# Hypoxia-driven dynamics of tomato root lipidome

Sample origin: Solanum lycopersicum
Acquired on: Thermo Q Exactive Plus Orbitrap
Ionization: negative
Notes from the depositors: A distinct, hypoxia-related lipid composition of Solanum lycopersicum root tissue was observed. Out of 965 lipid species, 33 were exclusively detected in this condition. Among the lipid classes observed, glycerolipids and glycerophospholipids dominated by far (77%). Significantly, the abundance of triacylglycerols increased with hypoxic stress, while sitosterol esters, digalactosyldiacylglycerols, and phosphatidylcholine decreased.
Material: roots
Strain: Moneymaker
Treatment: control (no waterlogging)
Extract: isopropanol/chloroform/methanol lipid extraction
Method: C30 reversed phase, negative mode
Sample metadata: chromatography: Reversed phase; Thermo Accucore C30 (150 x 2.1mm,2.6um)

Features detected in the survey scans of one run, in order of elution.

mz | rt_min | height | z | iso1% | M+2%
112.9804 | 1.43 | 9.9e4 | - | - | -
279.1638 | 1.48 | 2.0e5 | - | - | -
519.1264 | 1.48 | 1.6e5 | - | - | -
707.3735 | 1.48 | 1.0e5 | - | - | -
625.2989 | 1.51 | 2.5e5 | 1 | 43 | -
487.2644 | 1.51 | 2.0e5 | - | - | -
265.2887 | 1.51 | 1.8e5 | - | - | -
662.3483 | 1.51 | 1.6e5 | - | - | -
591.2137 | 1.51 | 1.4e5 | - | - | -
479.2376 | 1.51 | 1.4e5 | - | - | -
365.0734 | 1.51 | 1.3e5 | - | - | -
265.0053 | 1.51 | 1.3e5 | - | - | -
172.8294 | 1.51 | 1.1e5 | - | - | -
531.3034 | 1.51 | 9.9e4 | - | - | -
456.1460 | 1.51 | 9.1e4 | - | - | -
414.0768 | 1.51 | 8.3e4 | - | - | -
413.0788 | 1.51 | 8.0e4 | - | - | -
325.0589 | 1.53 | 6.2e5 | - | - | -
302.0465 | 1.53 | 5.5e5 | 1 | 9 | -
257.0488 | 1.53 | 5.3e5 | - | - | -
337.1385 | 1.53 | 2.3e5 | - | - | -
148.9177 | 1.53 | 2.1e5 | - | - | -
389.1906 | 1.53 | 1.8e5 | - | - | -
267.1966 | 1.53 | 1.6e5 | - | - | -
555.2930 | 1.53 | 1.4e5 | - | - | -
342.0198 | 1.53 | 1.4e5 | - | - | -
373.1594 | 1.53 | 1.3e5 | - | - | -
454.1303 | 1.53 | 1.2e5 | - | - | -
258.0568 | 1.53 | 1.1e5 | - | - | -
546.2084 | 1.53 | 9.6e4 | - | - | -
379.0697 | 1.53 | 8.8e4 | - | - | -
286.0517 | 1.53 | 8.7e4 | - | - | -
583.2883 | 1.56 | 2.9e5 | - | - | -
540.1183 | 1.56 | 1.1e5 | - | - | -
170.8324 | 1.59 | 2.0e5 | - | - | -
431.2652 | 1.59 | 1.2e5 | - | - | -
182.9878 | 1.59 | 1.1e5 | - | - | -
589.3777 | 1.59 | 1.0e5 | - | - | -
335.1437 | 1.59 | 7.7e4 | - | - | -
423.1484 | 1.61 | 5.3e5 | 1 | 18 | -
672.3795 | 1.61 | 2.6e5 | - | - | -
435.2753 | 1.61 | 1.8e5 | - | - | -
403.1312 | 1.61 | 1.7e5 | - | - | -
359.9769 | 1.61 | 1.7e5 | - | - | -
468.1458 | 1.64 | 8.2e5 | 1 | 29 | -
415.2705 | 1.64 | 6.9e5 | 1 | 22 | -
369.2285 | 1.64 | 6.6e5 | 1 | 24 | -
131.9144 | 1.64 | 3.2e5 | - | - | -
625.2318 | 1.64 | 1.8e5 | - | - | -
277.1446 | 1.64 | 1.7e5 | - | - | -
754.4022 | 1.64 | 1.7e5 | 1 | 49 | -
315.2542 | 1.64 | 1.6e5 | - | - | -
555.1536 | 1.64 | 1.5e5 | - | - | -
539.1097 | 1.64 | 1.2e5 | - | - | -
706.3628 | 1.64 | 1.2e5 | - | - | -
115.8796 | 1.64 | 1.1e5 | - | - | -
718.4176 | 1.64 | 1.1e5 | - | - | -
552.1755 | 1.64 | 1.0e5 | - | - | -
503.2598 | 1.64 | 9.9e4 | - | - | -
704.3688 | 1.64 | 9.5e4 | - | - | -
229.1807 | 1.64 | 9.5e4 | - | - | -
112.0025 | 1.64 | 9.4e4 | - | - | -
704.4011 | 1.64 | 8.3e4 | - | - | -
573.2344 | 1.64 | 7.5e4 | - | - | -
505.2559 | 1.64 | 7.5e4 | - | - | -
421.2269 | 1.67 | 5.4e5 | - | - | -
101.9400 | 1.67 | 2.8e5 | - | - | -
348.0736 | 1.67 | 2.8e5 | - | - | -
403.2061 | 1.67 | 2.7e5 | - | - | -
282.0168 | 1.67 | 2.4e5 | - | - | -
545.2056 | 1.67 | 2.2e5 | - | - | -
335.1695 | 1.67 | 2.1e5 | - | - | -
686.3948 | 1.67 | 2.1e5 | - | - | -
115.9605 | 1.67 | 1.2e5 | - | - | -
385.2025 | 1.67 | 1.1e5 | - | - | -
144.9282 | 1.67 | 9.6e4 | - | - | -
457.1828 | 1.67 | 9.4e4 | - | - | -
431.1260 | 1.69 | 7.5e5 | 1 | 22 | -
441.1771 | 1.69 | 4.8e5 | - | - | -
509.1642 | 1.69 | 3.5e5 | 1 | 26 | -
471.2326 | 1.69 | 2.4e5 | 1 | 31 | -
115.9236 | 1.69 | 1.3e5 | - | - | -
479.2836 | 1.69 | 1.2e5 | - | - | -
438.1354 | 1.69 | 9.4e4 | - | - | -
162.0189 | 1.69 | 7.6e4 | - | - | -
475.2658 | 1.72 | 2.3e5 | - | - | -
395.1708 | 1.72 | 1.8e5 | - | - | -
344.0785 | 1.72 | 1.1e5 | - | - | -
314.9680 | 1.72 | 1.0e5 | - | - | -
585.2100 | 1.72 | 7.7e4 | - | - | -
117.9178 | 1.75 | 5.9e5 | - | - | -
316.0622 | 1.75 | 2.4e5 | - | - | -
477.1161 | 1.75 | 2.3e5 | - | - | -
271.0646 | 1.75 | 1.9e5 | - | - | -
115.9150 | 1.75 | 1.4e5 | - | - | -
472.2166 | 1.75 | 9.2e4 | - | - | -
488.2674 | 1.75 | 9.1e4 | - | - | -
381.1952 | 1.75 | 8.5e4 | - | - | -
355.1961 | 1.75 | 8.1e4 | - | - | -
562.3152 | 1.77 | 8.1e5 | 1 | 35 | 9
301.1381 | 1.77 | 4.5e5 | 1 | 19 | -
325.2387 | 1.77 | 2.9e5 | 1 | 27 | -
315.1541 | 1.77 | 2.4e5 | - | - | -
378.1206 | 1.77 | 1.8e5 | - | - | -
463.1634 | 1.77 | 1.8e5 | 1 | 31 | -
312.9711 | 1.77 | 1.5e5 | - | - | -
341.1792 | 1.77 | 1.3e5 | - | - | -
457.2537 | 1.77 | 1.2e5 | - | - | -
539.2199 | 1.77 | 1.2e5 | - | - | -
158.9676 | 1.77 | 1.0e5 | - | - | -
407.1009 | 1.77 | 9.8e4 | - | - | -
357.2074 | 1.77 | 9.8e4 | - | - | -
464.1387 | 1.77 | 9.6e4 | - | - | -
509.2845 | 1.77 | 9.2e4 | - | - | -
389.1798 | 1.77 | 9.1e4 | - | - | -
444.2048 | 1.80 | 5.7e5 | - | - | -
415.3179 | 1.80 | 2.4e5 | 1 | 29 | -
418.1503 | 1.80 | 1.3e5 | - | - | -
355.2281 | 1.80 | 1.2e5 | - | - | -
516.2408 | 1.80 | 1.1e5 | - | - | -
595.3612 | 1.80 | 8.6e4 | - | - | -
559.2210 | 1.80 | 8.6e4 | - | - | -
221.1544 | 1.83 | 4.4e5 | - | - | -
483.2658 | 1.83 | 4.0e5 | 1 | 36 | -
467.1106 | 1.83 | 1.3e5 | - | - | -
595.2894 | 1.83 | 1.2e5 | 1 | 36 | -
320.2233 | 1.83 | 9.9e4 | - | - | -
346.9451 | 1.83 | 9.6e4 | - | - | -
362.9706 | 1.83 | 7.6e4 | - | - | -
216.8534 | 1.86 | 1.8e5 | - | - | -
512.2982 | 1.86 | 1.3e5 | - | - | -
628.2506 | 1.86 | 1.0e5 | - | - | -
615.3325 | 1.86 | 7.9e4 | - | - | -
597.3409 | 1.88 | 2.0e5 | 1 | 42 | -
409.2386 | 1.88 | 1.9e5 | 1 | 38 | -
617.4096 | 1.88 | 1.2e5 | - | - | -
691.3819 | 1.88 | 8.6e4 | - | - | -
350.1630 | 1.88 | 8.1e4 | - | - | -
437.2153 | 1.91 | 2.5e5 | 1 | 28 | -
483.2062 | 1.91 | 2.0e5 | - | - | -
439.2426 | 1.91 | 1.7e5 | - | - | -
281.1762 | 1.91 | 1.7e5 | - | - | -
380.0934 | 1.91 | 1.5e5 | - | - | -
452.0937 | 1.91 | 1.1e5 | - | - | -
288.9412 | 1.91 | 1.0e5 | - | - | -
286.9442 | 1.91 | 1.0e5 | - | - | -
342.2370 | 1.91 | 9.3e4 | - | - | -
478.2093 | 1.93 | 2.5e5 | 1 | 23 | -
358.9766 | 1.93 | 2.3e5 | - | - | -
387.2184 | 1.93 | 1.3e5 | - | - | -
353.1695 | 1.93 | 8.1e4 | - | - | -
133.9224 | 1.96 | 7.0e5 | - | - | -
501.0999 | 1.96 | 6.9e5 | 1 | 30 | -
417.1469 | 1.96 | 6.3e5 | - | - | -
387.1754 | 1.96 | 5.4e5 | 1 | 28 | -
349.1593 | 1.96 | 3.5e5 | - | - | -
305.1497 | 1.96 | 3.2e5 | - | - | -
360.9736 | 1.96 | 2.3e5 | - | - | -
463.1371 | 1.96 | 2.2e5 | - | - | -
291.1606 | 1.96 | 2.1e5 | - | - | -
474.2327 | 1.96 | 1.2e5 | - | - | -
599.2412 | 1.96 | 9.1e4 | - | - | -
222.1578 | 1.96 | 8.7e4 | - | - | -
201.1127 | 1.99 | 4.9e5 | - | - | -
170.8324 | 1.99 | 4.6e5 | - | - | -
168.8354 | 1.99 | 3.2e5 | - | - | -
172.8293 | 1.99 | 2.6e5 | - | - | -
627.2477 | 1.99 | 2.2e5 | - | - | -
501.1681 | 1.99 | 1.9e5 | - | - | -
144.0655 | 1.99 | 1.8e5 | - | - | -
135.8936 | 1.99 | 1.7e5 | - | - | -
157.0496 | 1.99 | 1.6e5 | - | - | -
423.2116 | 1.99 | 1.5e5 | 1 | 41 | -
280.0758 | 1.99 | 1.3e5 | - | - | -
158.0813 | 1.99 | 1.3e5 | - | - | -
188.1003 | 1.99 | 1.2e5 | - | - | -
211.0178 | 1.99 | 1.1e5 | - | - | -
512.1919 | 1.99 | 1.0e5 | - | - | -
445.1960 | 1.99 | 9.0e4 | - | - | -
329.1610 | 1.99 | 8.9e4 | - | - | -
178.0198 | 1.99 | 8.9e4 | - | - | -
215.0921 | 1.99 | 8.5e4 | - | - | -
132.8990 | 1.99 | 7.6e4 | - | - | -
111.0074 | 1.99 | 7.5e4 | - | - | -
528.1865 | 2.02 | 1.6e5 | - | - | -
146.0474 | 2.02 | 1.5e5 | - | - | -
424.2479 | 2.02 | 1.4e5 | - | - | -
547.1579 | 2.02 | 1.4e5 | - | - | -
130.0496 | 2.02 | 9.0e4 | - | - | -
331.1489 | 2.02 | 7.7e4 | - | - | -
503.0952 | 2.04 | 9.7e4 | - | - | -
395.1537 | 2.07 | 3.5e5 | 1 | 20 | -
573.1734 | 2.07 | 2.4e5 | 1 | 49 | -
130.0524 | 2.07 | 1.9e5 | - | - | -
115.9237 | 2.07 | 1.4e5 | - | - | -
378.1506 | 2.07 | 9.7e4 | - | - | -
440.1510 | 2.10 | 4.6e5 | 1 | 32 | -
341.2335 | 2.10 | 3.4e5 | - | - | -
394.1455 | 2.10 | 2.3e5 | - | - | -
504.0455 | 2.10 | 2.3e5 | - | - | -
